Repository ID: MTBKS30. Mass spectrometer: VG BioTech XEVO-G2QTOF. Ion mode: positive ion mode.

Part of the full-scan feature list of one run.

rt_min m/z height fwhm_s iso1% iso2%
0.83 122.923 1.5e3 3 - -
0.97 381.078 1.1e3 5 20 -
1.00 383.078 1.5e2 7 - -
1.08 381.088 7.0e1 2 - -
1.24 130.120 2.0e2 3 - -
1.25 130.122 2.4e2 4 - -
1.28 132.138 5.0e2 2 - -
1.29 133.141 5.9e1 1 - -
1.56 84.045 1.0e2 2 - -
1.76 94.074 5.0e1 5 - -
1.82 121.064 2.3e3 6 - -
1.82 104.057 7.2e1 1 - -
1.82 93.070 4.4e2 3 - -
1.82 77.039 1.8e2 3 - -
1.83 103.054 2.8e2 2 - -
1.84 122.069 3.8e2 3 - -
1.84 91.054 1.8e2 3 - -
2.03 119.047 1.3e2 4 - -
2.04 151.076 2.7e2 5 - -
2.05 91.056 1.2e2 4 - -
2.16 163.042 1.9e2 2 - -
2.17 135.042 1.0e2 4 - -
2.18 89.038 1.3e2 5 - -
2.22 163.038 9.1e2 4 - -
2.22 89.108 1.7e2 4 - -
2.23 89.103 7.3e1 2 - -
2.23 234.115 1.5e2 4 - -
2.23 72.081 1.1e2 4 - -
2.24 251.140 8.8e2 4 - -
2.24 107.048 4.4e1 2 - -
2.25 117.033 1.5e2 7 - -
2.25 135.047 1.1e2 5 - -
2.29 120.080 7.2e2 3 - -
2.42 136.042 1.1e2 3 - -
2.42 90.105 1.1e2 2 - -
2.43 117.033 1.2e3 4 13 -
2.43 115.085 1.0e2 4 - -
2.43 250.135 8.2e1 2 - -
2.44 251.138 6.4e3 4 17 2
2.44 72.081 5.8e2 6 - -
2.44 234.112 1.8e3 4 22 -
2.44 145.027 1.6e3 5 - -
2.44 79.052 8.5e1 3 - -
2.45 163.038 7.6e3 4 11 1
2.45 89.107 1.1e3 4 8 -
2.45 107.048 1.6e2 6 - -
2.45 133.026 4.2e1 3 - -
2.45 135.043 1.4e3 4 - -
2.45 89.038 5.8e2 3 - -
2.46 77.037 7.2e1 1 - -
2.47 136.046 1.8e2 5 - -
2.48 118.038 9.7e1 4 - -
2.48 165.043 7.7e1 3 - -
2.50 72.071 4.9e1 5 - -
2.51 89.110 7.9e1 2 - -
2.53 251.140 2.5e2 1 - -
2.68 265.153 6.4e2 4 - -
2.70 177.053 8.1e2 4 - -
2.71 117.033 1.9e2 6 - -
2.71 266.154 1.2e2 6 - -
2.72 145.028 3.5e2 6 - -
2.72 72.079 2.7e1 4 - -
2.80 146.060 5.1e2 4 - -
2.80 118.063 2.4e2 4 - -
2.86 163.035 4.8e2 1 - -
2.86 355.098 9.5e1 3 - -
2.86 297.070 8.4e1 3 - -
2.87 447.113 3.7e2 3 - -
2.92 177.054 1.6e3 2 13 -
2.92 145.029 9.0e2 3 - -
2.92 248.129 1.9e2 2 - -
2.93 89.038 1.1e2 3 - -
3.06 107.049 2.4e2 5 - -
3.07 145.028 3.3e3 2 - -
3.07 117.033 1.6e3 5 12 -
3.07 89.038 1.2e3 5 9 -
3.07 164.042 7.8e2 4 - -
3.07 79.055 2.2e2 2 - -
3.07 77.041 7.4e1 3 - -
3.08 107.046 1.3e2 4 - -
3.08 146.034 1.2e2 9 - -
3.09 79.051 5.7e1 4 - -
3.09 136.050 1.3e2 4 - -
3.11 163.039 6.1e3 7 - -
3.11 135.043 1.9e3 5 - -
3.11 146.030 2.9e2 7 - -
3.17 147.043 5.6e1 4 - -
3.31 596.179 1.4e2 2 - -
3.39 163.039 2.8e3 4 7 -
3.39 145.028 1.1e3 5 12 -
3.39 135.044 6.5e2 4 - -
3.39 117.033 5.9e2 5 - -
3.39 77.038 1.0e2 3 - -
3.39 107.046 8.6e1 4 - -
3.40 89.038 3.4e2 4 - -
3.43 79.054 3.8e1 4 - -
3.52 240.159 4.7e3 4 - -
3.52 140.106 2.3e3 4 13 -
3.52 112.075 8.8e2 4 10 -
3.53 94.065 1.1e2 2 - -
3.56 83.048 7.8e1 5 - -
3.61 235.180 1.5e3 4 - -
3.61 86.096 1.1e3 4 8 -
3.63 236.185 3.3e2 1 - -
3.71 177.052 3.9e2 1 - -
3.71 145.027 3.9e2 1 - -
3.71 117.032 1.5e2 1 - -
3.88 473.162 4.3e2 5 - -
3.88 445.161 2.4e2 3 - -
3.88 613.163 1.6e2 5 - -
3.88 132.012 1.6e2 7 - -
3.88 399.159 8.7e1 5 - -
3.88 508.168 7.1e1 6 - -
3.88 185.060 5.5e1 6 - -
3.88 173.093 4.3e1 4 - -
3.89 648.214 2.2e4 4 37 16
3.89 630.203 1.0e4 4 40 12
3.89 509.181 5.0e3 5 25 4
3.89 491.173 1.4e3 6 - -
3.89 147.081 4.5e2 2 - -
3.89 171.080 3.2e2 4 - -
3.89 481.183 2.6e2 4 - -
3.89 145.065 2.0e2 2 - -
3.89 541.157 1.9e2 3 - -
3.89 633.199 1.7e2 7 - -
3.89 213.094 1.5e2 4 - -
3.89 508.183 8.9e1 6 - -
3.89 185.096 7.3e1 6 - -
3.89 159.085 6.3e1 4 - -
3.89 649.170 5.8e1 7 - -
3.89 305.100 5.2e1 3 - -
3.90 509.185 4.6e3 6 27 4
3.90 122.027 8.1e2 6 - -
3.90 447.177 4.1e1 6 - -
3.91 584.191 4.4e2 6 55 -
3.91 241.081 1.5e2 2 - -
3.91 513.159 1.4e2 6 - -
3.91 201.090 1.0e2 6 - -
3.99 634.210 1.4e2 9 - -
4.00 650.226 2.2e3 4 - -
4.00 493.178 2.8e2 7 - -
4.00 494.192 1.2e2 4 - -
4.01 632.217 1.3e3 3 43 -
4.01 511.203 3.0e2 2 - -
4.01 511.178 9.4e1 5 - -
4.01 648.217 7.0e1 5 - -
4.02 512.184 6.0e1 7 - -
4.02 568.194 5.8e1 2 - -
4.11 449.108 6.0e3 4 26 -
4.12 287.054 2.2e4 4 19 3
4.13 153.019 4.0e2 4 - -
4.16 135.046 4.6e1 4 - -
4.42 510.193 2.3e2 4 - -
4.42 652.243 6.4e1 4 - -
4.43 481.191 2.8e2 3 - -
4.43 463.186 2.5e2 4 - -
4.43 612.197 1.8e2 4 - -
4.43 527.201 8.5e1 4 - -
4.44 648.214 1.0e4 4 21 14
4.44 509.182 1.6e3 4 29 -
4.44 122.025 6.6e2 4 - -
4.44 463.177 4.3e2 5 27 -
4.44 492.172 1.7e2 5 - -
4.44 243.102 7.2e1 4 - -
4.44 124.023 6.7e1 4 - -
4.44 429.170 3.5e1 5 - -
4.47 329.156 5.0e1 6 - -
4.51 135.078 7.6e1 5 - -
4.51 159.079 7.2e1 7 - -
4.52 630.207 3.0e3 4 - -
4.52 492.179 2.0e2 3 - -
4.52 147.079 4.0e1 9 - -
4.53 509.182 1.8e3 6 19 -
4.53 631.203 1.0e3 5 38 -
4.53 510.200 1.8e2 5 - -
4.53 173.094 1.4e2 6 - -
4.54 491.168 7.5e2 7 - -
4.54 463.170 1.0e2 6 - -
4.56 122.026 5.5e2 5 - -
4.60 650.224 1.8e3 5 29 15
4.62 651.243 2.8e2 3 - -
4.65 493.174 2.2e2 3 - -
4.67 630.198 1.2e3 5 42 39
4.67 632.216 7.0e2 5 - -
4.67 493.193 1.1e2 5 - -
4.67 492.180 1.0e2 6 - -
4.68 648.208 2.3e3 5 45 -
4.68 509.181 2.2e3 5 - -
4.68 511.201 4.5e2 6 41 -
4.76 632.212 3.5e2 4 - -
4.79 463.176 4.5e2 4 - -
4.79 473.148 1.3e2 6 - -
4.80 648.215 2.4e4 4 36 13
4.80 509.183 4.6e3 4 27 -
4.80 527.194 3.0e3 4 - -
4.80 122.027 2.6e3 4 6 3
4.80 499.199 6.7e2 3 - -
4.80 289.109 2.1e2 4 - -
4.80 88.038 1.3e2 4 - -
4.80 467.155 9.7e1 5 - -
